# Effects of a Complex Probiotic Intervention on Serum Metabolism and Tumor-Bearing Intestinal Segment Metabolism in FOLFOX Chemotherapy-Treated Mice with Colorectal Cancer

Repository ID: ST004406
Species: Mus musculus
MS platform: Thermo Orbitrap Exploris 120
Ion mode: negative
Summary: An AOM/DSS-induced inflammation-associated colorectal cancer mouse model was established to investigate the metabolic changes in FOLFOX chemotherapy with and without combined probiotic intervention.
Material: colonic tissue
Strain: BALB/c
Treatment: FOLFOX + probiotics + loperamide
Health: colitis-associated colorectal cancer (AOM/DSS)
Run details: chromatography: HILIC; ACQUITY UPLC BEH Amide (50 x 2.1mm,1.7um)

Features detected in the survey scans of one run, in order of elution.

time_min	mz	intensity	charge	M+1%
1.54	307.050	1.8e5	-	-
1.54	257.042	1.6e5	-	-
1.55	243.170	6.8e5	1	14
1.55	437.169	3.7e5	-	-
1.55	332.072	3.6e5	-	-
1.55	410.150	3.3e5	-	-
1.55	374.174	3.1e5	-	-
1.55	227.010	1.6e5	-	-
1.55	167.034	1.4e5	-	-
1.56	224.961	8.7e5	-	-
1.56	94.980	7.1e5	-	-
1.56	141.980	5.5e5	-	-
1.56	192.033	4.3e5	-	-
1.56	240.935	4.2e5	-	-
1.56	197.942	3.3e5	-	-
1.56	143.991	2.6e5	-	-
1.56	263.139	2.5e5	-	-
1.56	171.957	1.8e5	-	-
1.56	213.916	1.6e5	-	-
1.57	102.031	7.6e5	-	-
1.57	159.029	5.3e5	-	-
1.57	155.983	3.8e5	-	-
1.57	87.045	3.7e5	-	-
1.57	261.127	3.3e5	-	-
1.57	407.279	3.0e5	-	-
1.57	261.043	2.6e5	-	-
1.57	372.212	1.9e5	-	-
1.57	302.957	1.8e5	-	-
1.57	443.255	1.7e5	-	-
1.57	206.020	1.6e5	-	-
1.57	101.034	1.6e5	-	-
1.58	334.085	6.4e5	1	19
1.58	219.038	3.4e5	-	-
1.58	208.064	2.2e5	-	-
1.58	146.024	2.0e5	-	-
1.58	184.097	1.6e5	-	-
1.59	178.050	1.3e6	-	-
1.59	182.075	8.5e5	-	-
1.59	180.027	7.5e5	-	-
1.59	241.040	6.5e5	-	-
1.59	375.108	6.1e5	-	-
1.59	131.034	5.2e5	-	-
1.59	219.058	4.2e5	-	-
1.59	467.300	3.8e5	1	31
1.59	357.097	3.6e5	-	-
1.59	304.095	3.4e5	-	-
1.59	257.014	3.0e5	-	-
1.59	99.021	2.9e5	-	-
1.59	284.033	2.5e5	-	-
1.59	139.092	2.4e5	-	-
1.59	224.048	2.3e5	-	-
1.59	243.037	1.9e5	-	-
1.59	320.069	1.6e5	-	-
1.59	221.055	1.4e5	-	-
1.60	188.092	1.4e6	-	-
1.60	233.029	8.5e5	-	-
1.60	289.067	5.4e5	-	-
1.60	268.059	5.1e5	-	-
1.60	111.947	4.3e5	-	-
1.60	265.084	3.8e5	-	-
1.60	180.033	3.7e5	-	-
1.60	158.060	3.6e5	-	-
1.60	374.124	2.7e5	-	-
1.60	219.977	2.4e5	-	-
1.60	908.684	1.8e5	-	-
1.60	308.052	1.7e5	-	-
1.60	202.053	1.5e5	-	-
1.60	870.630	1.5e5	-	-
1.60	217.061	1.4e5	-	-
1.62	79.957	9.8e5	-	-
1.62	847.640	9.4e5	1	46
1.62	872.648	9.3e5	1	52
1.62	871.689	9.1e5	1	47
1.62	874.661	7.5e5	1	49
1.62	290.051	7.2e5	1	11
1.62	176.038	5.4e5	-	-
1.62	240.035	4.6e5	-	-
1.62	256.012	2.8e5	-	-
1.62	406.196	2.2e5	-	-
1.62	867.657	1.9e5	1	72
1.62	301.158	1.6e5	-	-
1.62	281.081	1.6e5	-	-
1.63	117.019	1.6e6	-	-
1.63	869.672	1.2e6	1	55
1.63	845.628	1.0e6	1	66
1.63	98.028	5.5e5	-	-
1.63	276.071	4.2e5	-	-
1.63	844.612	2.8e5	-	-
1.63	185.038	2.3e5	-	-
1.63	285.206	2.3e5	-	-
1.63	197.807	1.9e5	-	-
1.63	218.005	1.8e5	-	-
1.63	215.032	1.7e5	-	-
1.63	469.192	1.6e5	-	-
1.63	153.868	1.5e5	-	-
1.63	354.039	1.5e5	-	-
1.63	843.612	1.5e5	-	-
1.63	442.173	1.4e5	-	-
1.64	333.111	9.1e5	1	15
1.64	172.097	7.7e5	-	-
1.64	273.006	5.4e5	-	-
1.64	396.107	4.2e5	-	-
1.64	764.597	3.8e5	-	-
1.64	818.594	3.7e5	1	80
1.64	843.656	2.5e5	1	49
1.64	817.597	1.9e5	-	-
1.64	283.190	1.5e5	-	-
1.65	117.055	1.5e6	-	-
1.65	199.037	1.2e6	-	-
1.65	201.033	4.2e5	-	-
1.65	163.061	3.2e5	-	-
1.65	324.122	2.8e5	-	-
1.65	841.642	2.5e5	1	57
1.65	192.958	2.2e5	-	-
1.65	208.060	2.1e5	-	-
1.65	213.066	1.8e5	-	-
1.65	245.092	1.5e5	-	-
1.66	114.019	4.3e5	-	-
1.66	767.569	3.8e5	-	-
1.66	227.201	3.2e5	-	-
1.66	295.061	2.7e5	-	-
1.66	320.084	1.6e5	-	-
1.66	138.016	1.4e5	-	-
1.67	155.001	1.2e6	-	-
1.67	88.004	7.1e5	-	-
1.67	151.039	7.0e5	-	-
1.67	815.626	3.9e5	1	55
1.67	203.022	3.8e5	-	-
1.67	296.099	3.0e5	-	-
1.67	293.064	2.7e5	-	-
1.67	228.027	2.1e5	-	-
1.67	107.050	2.0e5	-	-
1.67	257.088	1.9e5	-	-
1.67	112.015	1.7e5	-	-
1.68	177.040	6.7e5	-	-
1.68	792.584	6.3e5	1	52
1.68	84.620	5.3e5	-	-
1.68	275.031	3.7e5	-	-
1.68	865.505	3.5e5	1	47
1.68	795.493	2.5e5	1	46
1.68	248.012	2.3e5	-	-
1.68	236.991	1.6e5	-	-
1.69	787.595	1.2e6	1	45
1.69	789.611	1.2e6	1	46
1.69	382.080	8.0e5	-	-
1.69	83.025	7.4e5	-	-
1.69	253.049	6.7e5	-	-
1.69	790.569	5.8e5	1	72
1.69	822.510	4.8e5	1	50
1.69	142.025	4.5e5	-	-
1.69	837.595	3.9e5	1	53
1.69	142.050	3.7e5	-	-
1.69	364.069	3.5e5	-	-
1.69	148.043	3.4e5	-	-
1.69	381.096	3.2e5	-	-
1.69	546.391	3.0e5	-	-
1.69	214.108	3.0e5	-	-
1.69	272.056	2.7e5	-	-
1.69	197.056	2.3e5	-	-
1.69	226.030	2.2e5	-	-
1.69	775.595	2.2e5	1	55
1.69	811.468	1.9e5	-	-
1.69	187.097	1.8e5	-	-
1.69	88.012	1.8e5	-	-
1.69	158.082	1.5e5	-	-
1.69	368.101	1.4e5	-	-
1.70	763.553	1.7e6	-	-
1.70	115.040	1.2e6	-	-
1.70	735.519	7.6e5	-	-
1.70	453.153	5.3e5	1	28
1.70	892.620	4.3e5	1	46
1.70	849.530	4.0e5	1	51
1.70	838.485	3.3e5	1	43
1.70	81.949	2.6e5	-	-
1.70	142.020	2.6e5	-	-
1.70	845.555	2.2e5	-	-
1.70	327.133	1.8e5	-	-
1.70	231.044	1.8e5	-	-
1.70	751.546	1.7e5	-	-
1.70	789.573	1.7e5	-	-
1.72	84.951	2.9e5	-	-
1.72	875.575	2.5e5	1	52
1.72	404.184	1.5e5	-	-
1.72	616.469	1.5e5	-	-
1.72	862.529	1.4e5	-	-
1.73	800.589	1.7e6	1	50
1.73	84.620	1.1e6	-	-
1.73	803.588	1.1e6	1	56
1.73	361.123	9.4e5	1	15
1.73	762.539	8.7e5	-	-
1.73	805.599	6.3e5	1	43
1.73	84.732	4.5e5	-	-
1.73	687.547	3.4e5	1	59
1.73	366.134	3.2e5	-	-
1.73	786.574	2.9e5	-	-
1.73	846.559	2.4e5	1	42
1.73	798.576	2.1e5	-	-
1.73	113.024	1.9e5	-	-
1.73	154.050	1.9e5	-	-
1.73	97.040	1.8e5	-	-
